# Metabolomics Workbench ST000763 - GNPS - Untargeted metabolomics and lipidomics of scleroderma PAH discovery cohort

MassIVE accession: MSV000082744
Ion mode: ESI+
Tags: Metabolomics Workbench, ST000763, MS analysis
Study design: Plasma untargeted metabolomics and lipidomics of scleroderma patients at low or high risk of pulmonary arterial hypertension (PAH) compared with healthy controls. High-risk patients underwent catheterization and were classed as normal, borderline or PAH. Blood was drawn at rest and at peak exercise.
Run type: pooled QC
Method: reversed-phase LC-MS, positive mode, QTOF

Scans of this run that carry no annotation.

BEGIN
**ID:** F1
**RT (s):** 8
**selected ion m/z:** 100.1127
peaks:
53.0388 = 5; 55.0547 = 100; 83.0833 = 74
100.1088 = 76
END

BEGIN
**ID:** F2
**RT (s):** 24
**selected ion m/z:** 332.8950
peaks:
136.9400 = 100; 234.9168 = 76; 332.8935 = 27
END

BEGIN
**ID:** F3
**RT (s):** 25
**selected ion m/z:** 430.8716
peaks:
136.9397 = 76; 234.9165 = 100; 332.8939 = 88
430.8730 = 18
END

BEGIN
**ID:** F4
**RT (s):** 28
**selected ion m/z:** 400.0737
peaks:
136.9414 = 14; 136.9544 = 2; 138.0508 = 3
152.0770 = 4; 168.0693 = 3; 185.0481 = 2
218.9448 = 8; 219.9454 = 7; 235.9180 = 3
300.9527 = 3; 301.9392 = 4; 317.9287 = 5
336.1172 = 7; 400.0759 = 100
END

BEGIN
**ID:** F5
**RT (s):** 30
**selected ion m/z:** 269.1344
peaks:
104.9924 = 4; 112.8945 = 4; 135.0475 = 7
139.0393 = 7; 153.0595 = 4; 183.0917 = 4
209.1179 = 35; 225.0900 = 2; 251.1274 = 11
269.1337 = 100
END

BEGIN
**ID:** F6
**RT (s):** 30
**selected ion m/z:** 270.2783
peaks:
60.0837 = 2; 67.0569 = 2; 81.0773 = 4
95.0870 = 4; 143.0816 = 2; 149.0572 = 4
165.0947 = 3; 175.1504 = 3; 193.0910 = 2
193.1606 = 4; 207.1775 = 2; 210.1230 = 13
210.1828 = 2; 211.1753 = 3; 212.0880 = 2
228.1941 = 12; 235.1694 = 5; 242.1435 = 2
252.1274 = 3; 253.1426 = 9; 253.1764 = 4
270.2780 = 100
END

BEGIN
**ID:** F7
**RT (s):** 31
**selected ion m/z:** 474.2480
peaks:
70.0680 = 1; 88.0766 = 20; 88.1139 = 14
105.0743 = 1; 121.0666 = 1; 267.1192 = 1
281.1053 = 1; 387.1811 = 8; 388.9137 = 1
414.0331 = 1; 420.9732 = 1; 474.2531 = 100
END

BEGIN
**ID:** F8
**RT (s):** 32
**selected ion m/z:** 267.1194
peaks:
69.0361 = 8; 93.0717 = 10; 98.9823 = 10
121.0645 = 30; 129.0560 = 17; 147.0657 = 24
249.1839 = 16; 267.1214 = 100
END

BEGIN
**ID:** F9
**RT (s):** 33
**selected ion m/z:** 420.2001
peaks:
91.0560 = 7; 119.0516 = 100; 129.0509 = 11
265.0960 = 8; 265.1086 = 35; 283.1052 = 12
283.1212 = 26; 383.9782 = 19; 385.1503 = 5
403.1574 = 9; 403.1758 = 41
END

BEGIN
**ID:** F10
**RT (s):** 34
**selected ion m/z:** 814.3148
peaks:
425.1348 = 20; 426.1385 = 34; 427.1357 = 100
428.1382 = 86; 814.3071 = 22
END

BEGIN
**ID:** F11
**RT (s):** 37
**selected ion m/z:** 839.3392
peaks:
425.1354 = 28; 453.1675 = 100; 839.3406 = 15
END

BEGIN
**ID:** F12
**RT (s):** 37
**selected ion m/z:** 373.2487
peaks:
59.0627 = 15; 88.1128 = 40; 171.0499 = 4
201.0529 = 27; 271.9503 = 5; 286.1442 = 100
356.1169 = 3; 373.2462 = 27
END

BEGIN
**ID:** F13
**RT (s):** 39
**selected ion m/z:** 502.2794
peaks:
70.0661 = 1; 88.0771 = 14; 88.1134 = 10
119.0859 = 6; 135.0803 = 2; 281.1373 = 1
405.9522 = 1; 415.2118 = 12; 502.2833 = 100
END

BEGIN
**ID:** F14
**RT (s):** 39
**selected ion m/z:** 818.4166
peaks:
119.0865 = 13; 135.0801 = 3; 281.1410 = 4
387.1823 = 27; 404.1995 = 9; 415.2109 = 100
432.2339 = 40; 437.1934 = 4; 818.4161 = 32
END

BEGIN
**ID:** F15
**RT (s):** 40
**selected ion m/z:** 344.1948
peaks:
59.0640 = 32; 85.0285 = 4; 98.9829 = 28
152.0620 = 9; 153.0688 = 3; 174.9895 = 27
201.0542 = 7; 215.0255 = 11; 233.0368 = 6
250.9982 = 16; 251.0494 = 4; 285.1999 = 5
286.1470 = 16; 309.2381 = 9; 327.0070 = 55
327.0779 = 100; 344.1942 = 41
END

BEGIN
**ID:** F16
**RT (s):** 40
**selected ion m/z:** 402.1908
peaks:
70.0668 = 5; 88.0760 = 100; 88.1126 = 93
402.1925 = 69
END

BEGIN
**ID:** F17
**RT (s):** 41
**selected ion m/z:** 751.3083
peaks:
337.1067 = 11; 437.1930 = 100; 751.3099 = 11
END

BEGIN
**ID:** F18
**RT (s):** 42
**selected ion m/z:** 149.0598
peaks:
51.0295 = 8; 65.0407 = 5; 77.0410 = 45
93.0332 = 6; 93.0786 = 3; 105.0346 = 70
121.0272 = 4; 149.0618 = 100
END

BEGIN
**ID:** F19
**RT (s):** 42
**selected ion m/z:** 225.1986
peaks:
82.9994 = 19; 143.0533 = 100; 165.0715 = 27
183.1432 = 28
END

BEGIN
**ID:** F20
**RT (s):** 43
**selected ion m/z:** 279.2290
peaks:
98.9756 = 100; 149.0235 = 23; 158.9955 = 69
159.0320 = 57; 173.0503 = 5; 201.0450 = 28
205.0832 = 5; 219.0170 = 10; 219.0533 = 29
219.0913 = 19; 279.2284 = 7
END

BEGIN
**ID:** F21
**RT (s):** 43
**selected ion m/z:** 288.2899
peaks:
81.0717 = 3; 95.0846 = 7; 115.0547 = 3
135.0389 = 3; 149.0598 = 25; 151.1092 = 3
185.1110 = 5; 191.1812 = 3; 193.1619 = 3
203.0607 = 8; 211.1695 = 3; 217.1950 = 3
221.1501 = 3; 235.2012 = 11; 239.1644 = 6
253.1838 = 9; 253.2162 = 17; 271.0960 = 3
271.1192 = 3; 271.1936 = 4; 271.2283 = 11
288.2880 = 100
END

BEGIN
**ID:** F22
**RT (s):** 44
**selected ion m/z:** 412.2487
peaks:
83.0844 = 6; 100.1120 = 100; 101.1134 = 9
112.0778 = 7; 170.0681 = 13; 227.0717 = 7
227.0799 = 25; 228.0774 = 30; 312.1548 = 17
312.1661 = 29; 313.1618 = 52; 313.1747 = 12
END

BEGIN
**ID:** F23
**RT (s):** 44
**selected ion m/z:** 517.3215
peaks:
100.1111 = 5; 101.1162 = 8; 120.0902 = 4
267.1183 = 4; 417.2171 = 13; 418.2347 = 8
517.3218 = 100
END

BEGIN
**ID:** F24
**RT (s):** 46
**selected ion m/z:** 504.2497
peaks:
100.1128 = 30; 295.9883 = 8; 339.9746 = 13
383.9662 = 77; 441.1644 = 6; 443.9843 = 93
444.0193 = 14; 504.2567 = 100
END

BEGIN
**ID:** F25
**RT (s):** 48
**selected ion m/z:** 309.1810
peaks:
59.0658 = 2; 140.0424 = 2; 221.0405 = 3
221.1297 = 2; 235.1177 = 3; 245.2270 = 2
249.1380 = 1; 309.1847 = 100
END

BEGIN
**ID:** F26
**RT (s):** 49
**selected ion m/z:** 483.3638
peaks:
119.0819 = 5; 145.0976 = 5; 243.1890 = 5
325.2737 = 5; 379.1052 = 5; 384.3313 = 18
388.3157 = 5; 388.3296 = 9; 402.3368 = 36
405.3361 = 14; 412.3275 = 27; 420.3557 = 23
423.2034 = 7; 423.3503 = 11; 430.3382 = 100
447.3389 = 6; 448.3230 = 31; 448.3528 = 94
465.2717 = 11; 465.3541 = 31; 465.3758 = 13
466.3616 = 88
END

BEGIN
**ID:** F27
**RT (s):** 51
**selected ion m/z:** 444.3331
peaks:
59.0638 = 53; 84.0924 = 21; 100.1120 = 49
101.1094 = 12; 101.1179 = 31; 101.1236 = 39
102.1195 = 16; 102.1266 = 100; 115.0754 = 50
340.0303 = 28; 383.9836 = 30; 390.3478 = 68
391.3142 = 76; 399.2477 = 62
END

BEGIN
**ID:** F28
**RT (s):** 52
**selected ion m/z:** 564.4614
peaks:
59.0663 = 8; 83.0833 = 8; 100.1115 = 49
146.9831 = 4; 184.0749 = 7; 381.2311 = 7
383.9753 = 7; 504.2992 = 80; 505.2393 = 41
505.2597 = 8; 505.2927 = 16; 547.3987 = 9
564.4627 = 100
END

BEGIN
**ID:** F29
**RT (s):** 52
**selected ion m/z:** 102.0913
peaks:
58.0672 = 9; 60.0467 = 95; 60.0849 = 18
74.0979 = 7; 102.0934 = 100
END

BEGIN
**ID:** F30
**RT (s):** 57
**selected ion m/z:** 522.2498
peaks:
100.1152 = 8; 105.0680 = 29; 119.0497 = 25
119.0565 = 13; 129.0537 = 5; 265.1105 = 60
385.1630 = 8; 393.0809 = 24; 393.1034 = 24
402.1049 = 33; 505.2101 = 100; 505.2295 = 36
522.2516 = 52
END
